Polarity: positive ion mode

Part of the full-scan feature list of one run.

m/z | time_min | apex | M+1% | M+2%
146.978 | 6.69 | 3.0e0 | - | -
115.965 | 6.70 | 1.8e1 | - | -
187.957 | 6.70 | 6.9e0 | - | -
101.504 | 6.70 | 5.1e0 | - | -
258.889 | 6.71 | 1.3e1 | - | -
130.005 | 6.71 | 1.2e1 | - | -
159.114 | 6.71 | 8.7e0 | - | -
140.961 | 6.72 | 6.1e0 | - | -
141.961 | 6.73 | 4.3e1 | - | -
101.068 | 6.74 | 5.1e0 | - | -
159.961 | 6.75 | 1.5e1 | - | -
125.972 | 6.75 | 5.1e0 | - | -
124.961 | 6.75 | 4.1e0 | - | -
163.103 | 6.76 | 5.1e0 | - | -
182.971 | 6.77 | 9.1e0 | - | -
112.959 | 6.77 | 1.2e1 | - | -
110.019 | 6.78 | 2.6e1 | - | -
117.968 | 6.78 | 5.1e0 | - | -
149.950 | 6.80 | 9.1e0 | - | -
184.988 | 6.81 | 1.9e1 | - | -
224.003 | 6.81 | 5.0e0 | - | -
171.995 | 6.82 | 1.4e1 | - | -
111.521 | 6.82 | 1.2e1 | - | -
159.963 | 6.82 | 1.4e1 | - | -
111.985 | 6.84 | 2.1e1 | - | -
115.964 | 6.84 | 1.7e1 | - | -
199.989 | 6.84 | 5.1e0 | - | -
112.513 | 6.85 | 7.1e0 | - | -
114.968 | 6.86 | 1.3e1 | - | -
110.519 | 6.86 | 6.1e0 | - | -
156.966 | 6.87 | 1.4e1 | - | -
127.973 | 6.87 | 4.5e0 | - | -
275.897 | 6.88 | 7.1e0 | - | -
100.011 | 6.89 | 5.2e0 | - | -
153.977 | 6.93 | 5.4e0 | - | -
143.039 | 6.95 | 5.1e0 | - | -
129.945 | 6.95 | 4.1e0 | - | -
158.004 | 6.96 | 1.8e1 | - | -
100.510 | 6.97 | 2.1e1 | - | -
117.932 | 6.97 | 1.0e1 | - | -
149.024 | 6.97 | 5.7e0 | - | -
102.033 | 6.97 | 5.2e0 | - | -
114.969 | 6.98 | 1.4e1 | - | -
110.019 | 6.98 | 2.3e1 | - | -
145.929 | 7.00 | 9.7e0 | - | -
102.090 | 7.00 | 4.1e0 | - | -
184.978 | 7.01 | 1.2e1 | - | -
258.890 | 7.01 | 1.1e1 | - | -
111.519 | 7.01 | 1.1e1 | - | -
391.279 | 7.01 | 4.1e0 | - | -
103.957 | 7.01 | 3.0e0 | - | -
154.992 | 7.02 | 2.1e1 | - | -
130.005 | 7.02 | 9.1e0 | - | -
169.984 | 7.03 | 1.7e1 | - | -
171.991 | 7.03 | 1.6e1 | - | -
117.936 | 7.03 | 1.0e1 | - | -
208.943 | 7.03 | 8.6e0 | - | -
112.521 | 7.04 | 6.4e0 | - | -
236.940 | 7.05 | 8.1e0 | - | -
124.968 | 7.05 | 3.0e0 | - | -
141.962 | 7.06 | 4.2e1 | - | -
112.016 | 7.07 | 3.6e1 | - | -
111.516 | 7.07 | 1.0e1 | - | -
429.998 | 7.07 | 8.1e0 | - | -
153.978 | 7.08 | 6.1e0 | - | -
333.086 | 7.09 | 1.7e1 | - | -
184.986 | 7.09 | 1.7e1 | - | -
111.985 | 7.10 | 2.4e1 | - | -
114.965 | 7.10 | 7.1e0 | - | -
411.106 | 7.10 | 5.1e0 | - | -
150.138 | 7.12 | 5.1e0 | - | -
100.008 | 7.12 | 4.1e0 | - | -
311.227 | 7.13 | 2.5e1 | - | -
117.933 | 7.13 | 7.1e0 | - | -
325.107 | 7.13 | 6.1e0 | - | -
113.016 | 7.13 | 5.1e0 | - | -
374.294 | 7.14 | 4.1e1 | - | -
715.357 | 7.14 | 3.3e1 | - | -
267.071 | 7.14 | 2.7e1 | - | -
159.119 | 7.14 | 2.3e1 | - | -
121.103 | 7.14 | 9.1e0 | - | -
149.135 | 7.15 | 4.4e1 | - | -
387.150 | 7.15 | 2.8e1 | - | -
177.128 | 7.15 | 2.4e1 | - | -
681.428 | 7.15 | 2.2e1 | - | -
167.147 | 7.15 | 1.6e1 | - | -
257.187 | 7.15 | 2.7e1 | - | -
235.171 | 7.15 | 1.9e1 | - | -
156.976 | 7.15 | 1.4e1 | - | -
159.964 | 7.15 | 1.4e1 | - | -
360.280 | 7.16 | 4.1e1 | - | -
149.131 | 7.18 | 2.7e1 | - | -
158.004 | 7.18 | 1.8e1 | - | -
498.155 | 7.18 | 1.2e1 | - | -
114.973 | 7.18 | 1.1e1 | - | -
497.138 | 7.19 | 2.3e1 | - | -
100.507 | 7.19 | 1.5e1 | - | -
112.519 | 7.19 | 5.1e0 | - | -
145.935 | 7.20 | 1.6e1 | - | -
143.958 | 7.20 | 8.1e0 | - | -
634.216 | 7.20 | 5.1e0 | - | -
165.985 | 7.20 | 5.1e0 | - | -
176.978 | 7.20 | 4.1e0 | - | -
125.978 | 7.21 | 5.1e0 | - | -
599.315 | 7.21 | 5.1e0 | - | -
169.976 | 7.23 | 1.5e1 | - | -
139.991 | 7.24 | 1.9e1 | - | -
297.228 | 7.24 | 1.8e1 | - | -
153.959 | 7.24 | 4.6e0 | - | -
115.966 | 7.26 | 1.8e1 | - | -
102.012 | 7.27 | 5.1e0 | - | -
110.017 | 7.28 | 2.3e1 | - | -
895.246 | 7.30 | 3.0e0 | - | -
158.002 | 7.31 | 2.4e1 | - | -
100.510 | 7.31 | 2.3e1 | - | -
141.960 | 7.31 | 3.9e1 | - | -
303.885 | 7.32 | 9.1e0 | - | -
159.969 | 7.33 | 1.6e1 | - | -
111.521 | 7.33 | 1.2e1 | - | -
100.012 | 7.33 | 7.1e0 | - | -
102.502 | 7.33 | 3.0e0 | - | -
226.180 | 7.34 | 1.7e1 | - | -
139.986 | 7.35 | 1.6e1 | - | -
143.957 | 7.35 | 1.5e1 | - | -
303.885 | 7.35 | 9.1e0 | - | -
127.973 | 7.35 | 7.1e0 | - | -
102.123 | 7.35 | 3.0e0 | - | -
112.513 | 7.36 | 7.1e0 | - | -
113.011 | 7.36 | 4.1e0 | - | -
101.069 | 7.36 | 4.1e0 | - | -
112.016 | 7.37 | 4.2e1 | 15 | -
473.132 | 7.37 | 2.3e1 | - | -
184.983 | 7.37 | 1.3e1 | - | -
331.059 | 7.37 | 5.1e0 | - | -
117.935 | 7.38 | 8.1e0 | - | -
528.166 | 7.38 | 4.1e0 | - | -
140.996 | 7.39 | 1.0e1 | - | -
112.518 | 7.40 | 9.1e0 | - | -
109.030 | 7.40 | 6.1e0 | - | -
169.975 | 7.41 | 1.6e1 | - | -
165.993 | 7.43 | 5.1e0 | - | -
114.969 | 7.44 | 1.1e1 | - | -
141.958 | 7.46 | 3.7e1 | - | -
125.961 | 7.47 | 3.0e0 | - | -
111.986 | 7.48 | 2.4e1 | - | -
112.959 | 7.48 | 1.5e1 | - | -
156.964 | 7.48 | 1.2e1 | - | -
599.201 | 7.48 | 5.1e0 | - | -
147.118 | 7.49 | 4.3e1 | - | -
323.083 | 7.49 | 3.7e1 | - | -
283.064 | 7.49 | 2.1e1 | - | -
282.914 | 7.49 | 4.1e0 | - | -
110.521 | 7.49 | 4.1e0 | - | -
115.966 | 7.51 | 1.7e1 | - | -
139.991 | 7.51 | 1.3e1 | - | -
171.995 | 7.52 | 1.5e1 | - | -
159.123 | 7.55 | 3.6e1 | - | -
389.166 | 7.55 | 2.2e1 | - | -
259.213 | 7.56 | 1.4e1 | - | -
1098.555 | 7.56 | 1.1e1 | - | -
301.252 | 7.57 | 1.3e1 | - | -
117.068 | 7.57 | 5.1e0 | - | -
123.115 | 7.57 | 5.1e0 | - | -
140.962 | 7.57 | 4.5e0 | - | -
253.082 | 7.59 | 7.1e0 | - | -
117.956 | 7.59 | 6.1e0 | - | -
367.161 | 7.61 | 1.4e1 | - | -
111.519 | 7.62 | 1.5e1 | - | -
115.962 | 7.62 | 1.4e1 | - | -
101.070 | 7.63 | 8.1e0 | - | -
158.006 | 7.64 | 2.2e1 | - | -
135.117 | 7.64 | 2.1e1 | - | -
719.382 | 7.64 | 1.4e1 | - | -
198.160 | 7.65 | 2.4e1 | - | -
749.299 | 7.65 | 2.1e1 | - | -
121.099 | 7.65 | 1.9e1 | - | -
720.372 | 7.65 | 1.2e1 | - | -
112.520 | 7.65 | 5.5e0 | - | -
133.102 | 7.66 | 2.6e1 | - | -
105.071 | 7.66 | 1.7e1 | - | -
154.987 | 7.66 | 1.4e1 | - | -
181.154 | 7.66 | 7.0e0 | - | -
137.134 | 7.67 | 3.5e1 | - | -
309.102 | 7.67 | 1.8e1 | - | -
467.280 | 7.67 | 1.5e1 | - | -
107.086 | 7.67 | 7.1e0 | - | -
119.087 | 7.68 | 2.6e1 | - | -
310.102 | 7.68 | 2.3e1 | - | -
309.096 | 7.68 | 2.1e1 | - | -
449.256 | 7.69 | 4.1e0 | - | -
169.988 | 7.70 | 1.3e1 | - | -
100.506 | 7.70 | 1.4e1 | - | -
112.959 | 7.70 | 1.1e1 | - | -
115.966 | 7.71 | 2.2e1 | - | -
487.225 | 7.72 | 6.1e0 | - | -
111.523 | 7.75 | 1.2e1 | - | -
117.936 | 7.75 | 5.1e0 | - | -
100.510 | 7.76 | 1.7e1 | - | -
184.989 | 7.76 | 8.1e0 | - | -
112.516 | 7.76 | 7.1e0 | - | -
